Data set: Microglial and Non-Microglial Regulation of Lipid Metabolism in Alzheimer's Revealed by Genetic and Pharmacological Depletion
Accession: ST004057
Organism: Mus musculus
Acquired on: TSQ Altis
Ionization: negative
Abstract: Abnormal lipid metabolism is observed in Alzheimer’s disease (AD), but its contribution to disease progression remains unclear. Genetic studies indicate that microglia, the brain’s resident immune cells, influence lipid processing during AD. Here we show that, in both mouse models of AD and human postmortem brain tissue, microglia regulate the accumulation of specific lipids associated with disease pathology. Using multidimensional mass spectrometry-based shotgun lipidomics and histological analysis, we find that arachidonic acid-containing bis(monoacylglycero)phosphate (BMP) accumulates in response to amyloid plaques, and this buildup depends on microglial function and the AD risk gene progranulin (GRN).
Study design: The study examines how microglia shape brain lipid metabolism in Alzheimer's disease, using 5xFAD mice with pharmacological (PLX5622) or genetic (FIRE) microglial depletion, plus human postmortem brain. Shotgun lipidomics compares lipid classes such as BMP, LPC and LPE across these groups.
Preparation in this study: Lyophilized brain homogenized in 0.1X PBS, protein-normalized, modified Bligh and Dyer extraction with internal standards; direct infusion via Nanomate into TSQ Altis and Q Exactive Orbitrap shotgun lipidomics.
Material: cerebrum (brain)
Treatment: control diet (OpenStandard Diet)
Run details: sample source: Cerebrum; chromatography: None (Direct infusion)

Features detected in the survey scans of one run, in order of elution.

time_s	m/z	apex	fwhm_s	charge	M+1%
26	824.6	2.4e5	5	1	53
26	700.5	2.3e5	4	1	53
26	822.6	2.2e5	5	1	52
26	810.6	1.8e5	5	1	70
26	882.6	9.0e4	6	-	-
26	705.4	8.8e4	3	-	-
26	758.5	8.6e4	6	-	-
26	698.5	8.0e4	6	-	-
26	514.3	7.8e4	6	-	-
26	634.9	7.4e4	5	-	-
26	759.4	7.3e4	4	-	-
26	607.1	7.2e4	5	-	-
26	881.6	6.8e4	5	-	-
26	690.3	6.2e4	6	-	-
26	511.9	6.0e4	5	-	-
26	689.4	5.8e4	7	-	-
26	582.1	5.8e4	4	1	59
26	697.1	5.7e4	5	-	-
26	950.7	5.6e4	3	-	-
26	880.5	5.5e4	4	-	-
26	635.5	5.4e4	7	-	-
26	641.0	5.4e4	4	-	-
26	691.9	5.2e4	4	-	-
26	942.8	4.5e4	6	-	-
26	521.9	4.4e4	4	-	-
26	828.1	4.1e4	6	-	-
26	829.3	4.1e4	5	-	-
26	639.8	4.0e4	11	-	-
26	894.3	3.5e4	4	-	-
26	624.2	3.1e4	4	-	-
26	984.2	3.1e4	3	1	82
26	596.4	3.1e4	3	-	-
26	833.6	7.7e5	4	-	-
26	840.6	6.8e5	6	-	-
26	772.6	5.4e5	5	1	51
26	838.5	2.6e5	3	-	-
26	832.6	2.3e5	6	-	-
26	716.5	1.8e5	6	-	-
26	842.6	1.7e5	4	-	-
26	701.5	1.6e5	5	1	54
26	770.5	1.4e5	6	1	53
26	761.6	1.4e5	5	-	-
26	845.4	1.1e5	4	-	-
26	830.4	9.5e4	4	1	80
26	500.3	6.5e4	2	-	-
26	572.3	6.2e4	3	1	36
26	646.2	6.0e4	7	-	-
26	579.8	5.6e4	8	-	-
26	619.6	5.5e4	7	-	-
26	636.3	5.0e4	7	-	-
26	566.1	4.6e4	4	-	-
26	502.7	4.6e4	4	-	-
26	910.6	4.4e4	3	-	-
26	551.2	4.2e4	3	-	-
26	629.9	4.1e4	5	-	-
26	509.4	4.0e4	3	-	-
26	623.4	3.9e4	4	-	-
26	972.5	3.6e4	3	-	-
26	906.1	3.5e4	3	-	-
26	902.9	3.3e4	4	1	88
26	696.2	3.1e4	7	-	-
26	875.7	3.1e4	2	-	-
27	834.6	1.6e6	6	1	49
27	774.6	1.6e6	5	1	51
27	778.6	5.0e5	4	1	36
27	742.6	1.3e5	5	-	-
27	721.1	8.8e4	3	-	-
27	586.5	7.5e4	4	-	-
27	720.5	7.1e4	4	-	-
27	714.5	6.5e4	4	-	-
27	546.1	6.2e4	3	-	-
27	557.1	6.1e4	4	-	-
27	814.0	6.0e4	3	-	-
27	598.1	5.9e4	5	-	-
27	520.0	5.7e4	6	-	-
27	589.0	5.6e4	4	-	-
27	621.0	5.4e4	5	-	-
27	545.1	5.3e4	5	-	-
27	719.2	5.1e4	4	-	-
27	508.9	5.0e4	13	-	-
27	599.7	5.0e4	4	-	-
27	523.1	4.7e4	3	-	-
27	904.5	4.7e4	6	-	-
27	944.1	4.5e4	5	-	-
27	654.1	4.5e4	3	-	-
27	624.9	4.5e4	4	-	-
27	680.9	4.0e4	4	-	-
27	696.7	4.0e4	5	-	-
27	912.9	3.6e4	4	-	-
27	570.2	3.6e4	5	-	-
27	634.2	3.5e4	5	-	-
27	527.1	3.4e4	4	-	-
27	788.6	3.4e5	3	-	-
27	722.5	2.0e5	3	1	47
27	730.5	1.0e5	3	-	-
27	760.9	1.0e5	5	-	-
27	740.6	8.1e4	5	-	-
27	625.3	6.6e4	6	-	-
27	704.1	6.4e4	5	-	-
27	506.7	6.2e4	8	-	-
27	603.4	6.1e4	5	-	-
27	553.1	6.1e4	4	-	-
27	648.7	5.8e4	4	-	-
27	579.0	5.5e4	4	-	-
27	593.1	5.2e4	4	-	-
27	710.2	4.9e4	3	-	-
27	872.1	4.7e4	2	1	47
27	531.9	4.6e4	3	-	-
27	649.5	4.5e4	4	-	-
27	642.5	4.5e4	6	-	-
27	628.9	4.5e4	4	-	-
27	615.9	4.3e4	4	-	-
27	516.0	4.3e4	5	-	-
27	939.8	4.2e4	2	-	-
27	503.2	4.1e4	5	-	-
27	706.8	4.0e4	4	-	-
27	605.2	3.9e4	3	-	-
27	633.4	3.8e4	3	-	-
27	510.1	3.7e4	4	-	-
27	952.3	3.6e4	5	-	-
27	632.5	3.5e4	2	-	-
27	613.3	3.4e4	5	-	-
27	661.6	3.1e4	4	-	-
28	841.6	3.3e5	7	-	-
28	849.5	1.8e5	7	-	-
28	724.5	1.3e5	3	-	-
28	525.2	9.3e4	8	-	-
28	866.5	9.3e4	2	-	-
28	739.4	9.1e4	3	-	-
28	798.8	8.0e4	2	-	-
28	864.6	7.7e4	17	-	-
28	783.5	6.5e4	5	-	-
28	705.9	5.4e4	5	-	-
28	955.8	5.4e4	8	-	-
28	590.1	4.7e4	5	-	-
28	526.5	4.5e4	2	-	-
28	606.0	4.4e4	3	-	-
28	522.4	4.3e4	4	-	-
28	559.3	4.0e4	6	-	-
28	643.8	3.8e4	2	-	-
28	975.6	3.8e4	6	-	-
28	695.3	3.8e4	12	-	-
28	952.8	3.5e4	4	-	-
28	974.1	3.4e4	3	-	-
28	651.5	3.3e4	3	-	-
28	654.9	3.1e4	3	-	-
28	715.2	3.1e4	5	-	-
28	860.4	7.9e4	3	-	-
28	732.9	7.5e4	2	-	-
28	736.8	7.4e4	3	-	-
28	601.8	5.9e4	3	-	-
28	561.3	5.5e4	5	-	-
28	618.3	5.3e4	8	-	-
28	674.6	5.1e4	3	-	-
28	856.5	5.0e4	7	-	-
28	597.0	4.9e4	4	-	-
28	555.9	4.7e4	6	-	-
28	843.4	4.5e4	3	-	-
28	830.0	3.1e4	3	-	-
29	922.9	3.1e4	7	-	-
